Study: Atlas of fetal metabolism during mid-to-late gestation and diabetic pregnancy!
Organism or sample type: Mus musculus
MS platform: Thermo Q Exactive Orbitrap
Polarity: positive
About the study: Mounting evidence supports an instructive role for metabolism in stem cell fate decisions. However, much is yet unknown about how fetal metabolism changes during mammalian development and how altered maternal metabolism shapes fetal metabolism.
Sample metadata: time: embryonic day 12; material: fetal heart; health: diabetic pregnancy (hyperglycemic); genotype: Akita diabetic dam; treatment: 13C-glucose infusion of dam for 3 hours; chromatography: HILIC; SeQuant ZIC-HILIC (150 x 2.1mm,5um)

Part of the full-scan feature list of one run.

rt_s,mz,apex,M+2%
757,212.138,3.1e4,-
757,147.124,2.6e4,-
757,382.199,2.5e4,-
757,147.168,1.4e4,-
757,555.144,1.3e4,-
757,307.050,1.1e4,-
757,289.040,1.1e4,-
757,182.117,7.5e3,-
757,144.138,7.3e3,-
757,149.059,7.2e3,-
757,323.168,6.4e3,-
760,212.081,4.8e4,-
760,212.115,3.4e4,-
760,256.175,2.1e4,-
760,366.039,1.6e4,-
760,229.154,1.6e4,-
760,157.170,1.3e4,-
760,200.128,1.1e4,-
760,271.226,8.2e3,-
760,216.123,7.6e3,-
764,249.066,1.9e4,-
764,165.067,1.5e4,-
764,279.100,9.3e3,-
764,213.123,8.5e3,-
764,181.122,6.9e3,-
767,212.058,8.5e4,-
767,212.073,3.6e4,-
767,195.064,1.1e4,-
767,200.183,8.8e3,-
767,122.060,8.6e3,-
767,153.091,8.2e3,-
767,296.257,7.6e3,-
771,175.142,7.5e4,-
771,212.126,6.6e4,-
771,276.195,5.0e4,-
771,178.986,1.1e4,-
771,190.144,7.0e3,-
774,175.094,1.4e5,-
774,70.065,3.1e4,-
774,128.082,1.5e4,-
774,157.108,8.2e3,-
774,187.096,7.9e3,-
774,118.072,7.7e3,-
774,150.076,7.6e3,-
774,104.059,5.7e3,-
774,138.066,5.6e3,-
774,202.122,5.2e3,-
778,175.112,1.5e5,-
778,175.058,8.2e4,-
778,175.101,5.3e4,-
778,175.108,5.3e4,-
778,175.131,3.7e4,-
778,175.138,3.2e4,-
778,212.120,1.5e4,-
778,178.128,1.4e4,-
778,408.187,1.3e4,-
778,295.118,1.1e4,-
778,211.169,8.5e3,-
778,200.201,8.4e3,-
778,149.059,8.2e3,-
778,162.907,8.0e3,-
778,183.137,8.0e3,-
778,220.177,8.0e3,-
778,354.283,7.9e3,-
778,330.201,7.9e3,-
778,277.072,7.0e3,-
778,198.148,6.2e3,-
781,386.205,2.4e5,-
781,219.082,1.3e5,-
781,158.092,1.2e5,-
781,123.040,7.2e4,16
781,219.108,4.2e4,-
781,238.114,3.9e4,-
781,295.077,3.5e4,-
781,254.091,3.4e4,-
781,349.229,2.5e4,-
781,213.074,2.3e4,-
781,371.211,2.2e4,-
781,259.074,2.0e4,-
781,130.097,2.0e4,-
781,201.115,1.9e4,-
781,317.058,1.9e4,-
781,179.090,1.9e4,-
781,276.073,1.6e4,-
781,235.097,1.5e4,-
781,235.056,1.2e4,-
781,253.095,1.0e4,-
781,284.196,9.0e3,-
781,166.049,7.7e3,-
781,184.966,7.6e3,-
781,174.148,7.6e3,-
781,198.007,6.6e3,-
781,87.079,6.1e3,-
784,175.106,3.0e4,-
784,237.080,2.5e4,-
784,229.199,9.7e3,-
784,134.081,8.7e3,-
784,370.232,8.6e3,-
784,180.086,8.1e3,-
784,172.169,7.1e3,-
